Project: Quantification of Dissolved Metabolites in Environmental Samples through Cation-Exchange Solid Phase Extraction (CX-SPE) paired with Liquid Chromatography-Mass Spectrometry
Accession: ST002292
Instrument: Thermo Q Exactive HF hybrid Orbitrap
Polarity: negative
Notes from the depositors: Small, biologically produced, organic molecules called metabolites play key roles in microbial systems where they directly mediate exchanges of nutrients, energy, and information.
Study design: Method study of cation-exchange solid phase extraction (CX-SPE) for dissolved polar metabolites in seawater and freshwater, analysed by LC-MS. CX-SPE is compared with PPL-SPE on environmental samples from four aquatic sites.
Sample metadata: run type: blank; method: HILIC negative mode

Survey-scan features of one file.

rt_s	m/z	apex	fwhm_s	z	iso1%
3	148.112	1.4e5	6	-	-
3	212.873	1.4e5	8	-	-
3	211.281	1.3e5	16	-	-
3	64.969	6.6e4	7	-	-
3	146.097	5.6e4	5	-	-
3	135.043	5.2e4	9	-	-
3	211.847	4.9e4	8	-	-
4	224.038	2.2e5	8	-	-
4	242.049	1.7e5	6	-	-
4	198.022	1.6e5	7	-	-
4	197.015	1.5e5	4	-	-
4	91.042	9.7e4	5	-	-
4	135.035	8.0e4	4	-	-
4	155.004	5.2e4	6	-	-
4	91.980	3.9e4	16	-	-
5	77.990	2.0e5	4	-	-
5	72.992	1.9e5	8	-	-
5	78.991	1.6e5	4	-	-
5	120.019	1.1e5	4	-	-
5	101.982	9.6e4	4	-	-
5	112.003	6.0e4	7	-	-
8	121.029	1.7e5	23	-	-
8	115.920	1.3e5	4	-	-
8	103.003	1.2e5	9	-	-
8	146.024	8.7e4	38	-	-
8	63.991	7.9e4	7	-	-
8	98.955	7.2e4	5	-	-
8	122.024	6.1e4	15	-	-
8	141.019	5.2e4	5	-	-
8	129.018	5.0e4	11	-	-
8	85.040	2.0e5	24	-	-
8	115.003	2.0e5	16	-	-
8	112.998	1.6e5	20	-	-
8	165.019	1.5e5	12	-	-
8	87.019	1.3e5	5	-	-
8	61.017	1.2e5	5	-	-
8	112.014	1.1e5	14	-	-
8	100.003	8.4e4	7	-	-
8	82.960	7.6e4	11	-	-
8	126.030	5.5e4	14	-	-
8	143.915	4.6e4	6	-	-
8	198.954	3.9e4	32	-	-
9	97.040	2.3e5	21	-	-
9	67.029	2.1e5	21	-	-
9	111.019	1.6e5	29	-	-
9	125.035	1.4e5	29	-	-
9	113.035	1.4e5	39	-	-
9	152.046	1.3e5	23	-	-
9	94.029	1.3e5	25	-	-
9	112.985	1.1e5	17	-	-
9	98.035	9.8e4	29	-	-
9	140.046	9.1e4	13	-	-
9	243.100	8.6e4	12	-	-
9	138.030	8.6e4	13	-	-
9	151.051	8.4e4	10	-	-
9	112.051	4.7e4	13	-	-
9	169.834	4.5e4	9	-	-
9	128.009	4.5e4	24	-	-
9	115.014	4.4e4	23	-	-
9	119.034	4.4e4	11	-	-
9	83.043	4.3e4	50	-	-
9	240.089	3.9e4	10	-	-
10	127.050	1.1e5	35	-	-
10	139.050	8.6e4	27	-	-
10	193.073	7.9e4	25	-	-
10	179.057	7.3e4	29	-	-
10	112.039	6.9e4	31	-	-
10	154.061	4.8e4	13	-	-
10	129.030	4.8e4	85	-	-
10	141.066	4.6e4	13	-	-
10	231.100	4.3e4	8	-	-
10	176.046	4.2e4	29	-	-
10	139.062	4.2e4	24	-	-
10	215.082	4.2e4	13	-	-
11	61.017	1.5e5	5	-	-
11	337.331	8.1e4	26	-	-
11	61.998	7.8e4	9	-	-
11	61.010	5.2e4	10	-	-
11	211.912	4.9e4	11	-	-
11	215.068	4.0e4	24	-	-
11	212.236	3.9e4	12	-	-
12	132.019	4.9e4	6	-	-
12	145.983	3.9e4	30	-	-
13	116.933	1.5e5	70	-	-
13	173.046	1.5e5	10	-	-
13	91.021	1.4e5	85	-	-
13	174.067	1.1e5	9	-	-
13	164.046	1.0e5	13	-	-
13	203.093	9.0e4	8	-	-
13	215.094	5.9e4	11	-	-
13	241.085	5.8e4	8	-	-
13	242.105	5.7e4	13	-	-
13	218.105	5.7e4	50	-	-
13	162.030	5.3e4	17	-	-
13	159.030	5.2e4	36	-	-
13	197.083	4.8e4	8	-	-
13	215.105	4.4e4	6	-	-
13	267.100	4.3e4	6	-	-
13	131.043	3.7e4	10	-	-
13	134.054	3.4e4	44	-	-
14	146.072	2.7e5	13	-	-
14	172.062	2.7e5	13	-	-
14	108.056	2.6e5	29	-	-
14	198.078	2.5e5	10	-	-
14	189.078	2.1e5	25	-	-
14	187.062	2.0e5	28	-	-
14	123.067	1.8e5	4	-	-
14	202.073	1.8e5	17	-	-
14	216.089	1.7e5	9	-	-
14	200.094	1.7e5	13	-	-
14	160.051	1.6e5	17	-	-
14	174.078	1.6e5	25	-	-
14	146.035	1.5e5	13	-	-
14	135.056	1.5e5	26	-	-
14	133.040	1.4e5	13	-	-
14	119.024	1.3e5	18	-	-
14	228.089	1.2e5	8	-	-
14	201.078	1.2e5	34	-	-
14	210.078	1.2e5	28	-	-
14	79.029	1.2e5	16	-	-
14	142.040	1.2e5	5	-	-
14	120.019	1.1e5	10	-	-
14	156.056	1.1e5	9	-	-
14	199.074	1.0e5	18	-	-
14	151.062	9.8e4	5	-	-
14	196.064	9.7e4	23	-	-
14	211.074	9.7e4	8	-	-
14	135.030	9.6e4	30	-	-
14	133.059	8.8e4	13	-	-
14	137.046	8.8e4	19	-	-
14	94.040	8.6e4	30	-	-
14	205.073	8.5e4	23	-	-
14	147.030	8.4e4	8	-	-
14	178.062	7.9e4	9	-	-
14	201.089	7.7e4	9	-	-
14	227.630	6.6e4	8	-	-
14	93.045	6.4e4	27	-	-
14	158.035	6.1e4	26	-	-
14	176.094	5.5e4	11	-	-
14	223.074	5.4e4	17	-	-
14	226.074	5.4e4	7	-	-
14	172.051	5.2e4	13	-	-
14	252.100	5.2e4	21	-	-
14	232.084	4.7e4	19	-	-
14	218.068	4.6e4	23	-	-
14	207.088	4.3e4	19	-	-
14	266.117	4.1e4	11	-	-
14	251.105	4.1e4	7	-	-
14	96.019	4.1e4	25	-	-
14	108.032	3.9e4	12	-	-
14	129.045	3.7e4	11	-	-
14	132.039	3.7e4	6	-	-
15	188.939	1.3e5	26	-	-
15	128.034	8.3e4	52	-	-
15	281.249	5.5e4	19	-	-
15	243.088	3.7e4	8	-	-
16	206.163	1.0e5	84	-	-
16	166.957	7.3e4	55	-	-
16	139.975	4.4e4	43	-	-
16	386.183	3.5e4	10	-	-
17	122.967	1.8e5	86	-	-
17	84.019	1.0e5	30	-	-
17	150.030	7.8e4	27	-	-
17	119.035	6.8e4	15	-	-
17	61.010	4.8e4	16	-	-
17	74.961	4.1e4	11	-	-
18	167.053	1.4e5	41	-	-
18	84.044	8.8e4	27	-	-
18	164.057	3.9e4	25	-	-
18	419.187	3.8e4	8	-	-
19	108.044	3.9e4	40	-	-
19	185.154	3.7e4	37	-	-
19	183.004	3.6e4	21	-	-
19	135.970	3.5e4	12	-	-
21	328.156	5.4e4	49	-	-
22	72.008	2.2e5	55	-	-
22	61.027	7.0e4	21	-	-
22	61.004	6.2e4	27	-	-
22	103.039	4.2e4	21	-	-
23	138.066	2.5e5	28	-	-
23	190.073	1.7e5	24	-	-
23	161.046	1.6e5	24	-	-
23	188.057	1.1e5	17	-	-
23	164.082	1.1e5	28	-	-
23	110.043	7.7e4	24	-	-
23	123.901	6.9e4	18	-	-
23	119.035	5.6e4	14	-	-
23	170.046	4.9e4	14	-	-
23	257.116	4.8e4	15	-	-
23	122.054	4.5e4	29	-	-
23	220.084	4.3e4	29	-	-
23	170.101	3.9e4	38	-	-
23	119.043	3.6e4	22	-	-
24	116.024	2.2e5	20	-	-
24	149.046	2.1e5	24	-	-
24	134.071	2.0e5	20	-	-
24	123.067	1.9e5	27	-	-
24	160.062	1.3e5	27	-	-
24	165.077	1.2e5	14	-	-
24	239.105	9.8e4	36	-	-
